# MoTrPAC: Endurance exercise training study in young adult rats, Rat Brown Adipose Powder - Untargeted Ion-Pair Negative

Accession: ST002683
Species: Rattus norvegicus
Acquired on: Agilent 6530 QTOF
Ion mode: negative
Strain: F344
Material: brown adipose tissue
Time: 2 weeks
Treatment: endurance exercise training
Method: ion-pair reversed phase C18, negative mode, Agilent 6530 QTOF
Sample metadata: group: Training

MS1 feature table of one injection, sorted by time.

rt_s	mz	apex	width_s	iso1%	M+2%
417	617.185	3.9e3	5	-	-
417	462.032	3.8e3	5	-	-
417	790.060	3.2e3	7	-	-
417	335.012	3.0e3	19	-	-
417	560.019	2.9e3	5	-	-
417	533.228	2.3e3	5	-	-
418	482.115	4.4e3	6	-	-
418	455.146	2.8e3	4	-	-
418	569.206	2.5e3	5	-	-
419	310.102	1.1e4	6	13	-
419	388.008	8.6e3	6	-	-
419	460.134	5.9e3	6	-	-
419	110.986	4.4e3	9	-	-
419	304.981	3.6e3	9	-	-
419	386.090	3.3e3	5	-	-
419	402.960	2.9e3	4	-	-
419	468.090	2.7e3	5	-	-
419	422.095	2.4e3	5	-	-
419	444.077	2.3e3	4	-	-
420	454.963	3.9e3	11	-	-
420	390.932	3.2e3	12	-	-
420	392.105	3.2e3	7	-	-
420	348.945	2.5e3	6	-	-
421	290.961	7.4e3	9	-	-
421	296.974	4.1e3	9	-	-
421	446.098	3.8e3	6	-	-
421	255.985	3.1e3	19	-	-
421	308.929	2.6e3	12	-	-
422	423.025	1.1e4	9	-	-
422	372.961	5.2e3	11	-	-
422	378.978	2.8e3	11	-	-
422	236.948	2.8e3	14	-	-
422	318.973	2.5e3	11	-	-
422	350.109	2.3e3	5	-	-
423	229.012	7.6e3	10	-	-
423	374.993	5.2e3	15	-	-
423	556.973	2.5e3	7	-	-
424	61.990	1.2e4	17	-	-
424	236.972	4.7e3	17	25	23
424	218.007	2.7e3	10	-	-
424	242.966	2.5e3	10	-	-
424	329.000	2.4e3	17	-	-
425	130.945	1.2e4	14	16	-
425	358.946	5.5e3	13	-	-
425	480.987	5.3e3	10	-	-
425	432.980	5.1e3	14	-	-
425	143.992	4.2e3	9	-	-
425	99.926	3.1e3	12	-	-
425	311.015	2.6e3	10	-	-
425	434.948	2.6e3	10	-	-
425	408.985	2.4e3	5	-	-
426	340.997	9.2e3	9	-	-
426	398.982	6.3e3	11	-	-
426	276.942	4.9e3	13	-	-
426	474.968	3.8e3	12	-	-
426	282.959	3.6e3	8	-	-
426	580.987	3.4e3	8	-	-
426	438.994	3.2e3	8	-	-
426	400.977	3.2e3	12	-	-
426	516.955	2.9e3	11	-	-
426	587.008	2.8e3	5	-	-
426	117.929	2.4e3	14	-	-
426	520.988	2.3e3	6	-	-
426	310.203	2.3e3	10	-	-
426	176.989	2.3e3	11	-	-
427	423.001	1.3e4	4	-	-
427	381.010	1.2e4	11	17	-
427	234.976	1.2e4	15	-	-
427	505.003	6.9e3	7	-	-
427	463.012	6.4e3	11	-	-
427	714.166	6.2e3	6	26	-
427	243.029	5.5e3	6	-	-
427	305.023	5.1e3	12	-	-
427	316.980	4.7e3	16	-	-
427	387.026	4.7e3	10	-	-
427	115.921	4.1e3	18	-	-
427	416.984	4.1e3	13	-	-
427	356.995	4.0e3	14	-	-
427	100.934	3.6e3	19	-	-
427	392.966	3.4e3	17	-	-
427	456.995	3.2e3	11	-	-
427	334.979	2.7e3	11	-	-
427	325.032	2.6e3	4	-	-
427	540.975	2.2e3	11	-	-
429	119.948	3.2e3	10	-	-
430	644.039	1.0e4	4	-	-
430	774.097	8.3e3	9	-	-
430	906.135	5.4e3	4	-	-
430	178.019	4.8e3	5	-	-
430	856.097	3.1e3	4	-	-
431	892.120	7.4e3	8	-	-
432	60.215	2.8e3	4	-	-
433	408.012	3.7e3	7	-	-
433	60.268	3.4e3	5	-	-
433	60.320	2.7e3	5	-	-
435	1012.631	8.2e3	8	92	-
435	960.593	3.2e3	6	38	82
435	951.607	2.5e3	8	-	-
436	698.078	9.6e3	11	26	34
436	922.131	8.1e3	11	45	-
436	576.032	7.9e3	12	21	50
436	1015.639	7.5e3	6	89	-
436	638.025	7.1e3	7	28	-
436	954.616	5.6e3	5	77	-
436	559.027	4.4e3	8	-	-
436	673.094	4.3e3	8	66	-
436	603.049	4.1e3	10	-	-
436	793.171	3.8e3	7	31	-
436	418.970	3.3e3	6	-	-
436	1023.623	3.2e3	6	106	-
436	820.090	3.2e3	11	40	-
436	270.932	3.0e3	5	-	-
436	800.028	2.6e3	4	-	-
436	778.044	2.4e3	8	-	-
436	196.029	2.4e3	5	-	-
436	943.622	2.3e3	8	103	-
437	782.060	9.0e3	6	27	-
437	1086.134	4.6e3	8	58	32
437	726.041	4.2e3	6	-	-
437	1064.627	4.2e3	5	76	-
437	856.098	3.2e3	6	51	-
437	766.086	2.6e3	8	-	-
437	804.044	2.6e3	5	-	-
437	842.073	2.4e3	5	-	-
438	1108.116	3.3e3	8	52	-
439	692.110	4.7e3	5	-	-
439	1105.104	3.0e3	6	-	-
440	645.096	8.1e3	6	38	-
440	1023.099	3.1e3	7	-	-
440	582.074	3.0e3	6	-	-
440	1029.118	3.0e3	6	52	-
440	442.001	2.6e3	7	-	-
440	1127.088	2.5e3	7	49	-
441	404.047	1.1e4	7	15	-
441	407.022	1.0e4	6	16	-
441	421.970	5.6e3	8	-	-
441	420.017	5.2e3	7	-	-
441	502.015	4.6e3	7	-	-
441	385.040	3.5e3	6	-	-
441	508.032	3.4e3	7	-	-
441	301.981	3.3e3	12	-	-
441	667.079	2.5e3	6	-	-
441	494.058	2.4e3	8	-	-
441	437.983	2.3e3	7	-	-
442	426.028	7.4e3	9	-	-
442	344.026	5.7e3	8	-	-
442	119.947	4.2e3	13	-	-
442	429.008	3.7e3	10	-	-
442	425.973	3.3e3	10	-	-
442	480.034	3.1e3	6	-	-
442	258.991	3.0e3	12	-	-
442	200.955	2.3e3	8	-	-
443	276.942	5.4e3	15	-	-
443	400.979	3.9e3	18	39	-
443	540.970	2.9e3	11	-	-
444	505.000	9.0e3	12	-	-
444	516.956	4.0e3	14	-	-
444	358.948	4.0e3	16	-	-
444	282.958	3.9e3	12	-	-
444	343.998	2.7e3	11	-	-
444	432.977	2.7e3	32	-	-
444	356.991	2.3e3	8	-	-
444	445.012	2.3e3	8	-	-
445	340.996	8.4e3	14	15	-
445	498.984	6.6e3	13	28	-
445	522.968	4.4e3	12	-	-
445	598.958	3.3e3	11	-	-
445	334.978	2.7e3	15	-	-
445	507.977	2.6e3	11	-	-
445	464.989	2.5e3	8	-	-
445	382.012	2.4e3	14	-	-
445	446.965	2.4e3	10	-	-
446	480.985	7.0e3	11	-	-
446	143.992	6.2e3	12	-	-
446	416.981	5.2e3	14	-	-
446	219.979	4.7e3	15	-	-
446	440.965	4.0e3	12	-	-
446	580.988	3.7e3	11	27	-
446	169.012	3.7e3	12	-	-
446	392.966	3.5e3	31	-	-
446	347.015	3.4e3	6	-	-
446	434.952	3.2e3	13	-	-
446	556.970	3.2e3	29	-	-
446	300.010	2.7e3	13	-	-
446	356.996	2.6e3	14	-	-
446	343.969	2.6e3	11	-	-
446	511.020	2.3e3	5	-	-
447	59.015	1.1e4	37	-	-
447	587.004	4.0e3	12	-	-
447	482.985	3.2e3	14	-	-
447	117.929	2.8e3	13	-	-
447	545.015	2.7e3	9	-	-
447	700.118	2.4e3	5	-	-
447	532.995	2.4e3	4	-	-
448	244.999	3.3e3	12	-	-
450	187.982	8.5e3	7	-	-
450	425.001	4.8e3	10	-	-
450	349.013	3.3e3	8	-	-
450	468.983	2.7e3	8	-	-
450	348.968	2.3e3	8	-	-
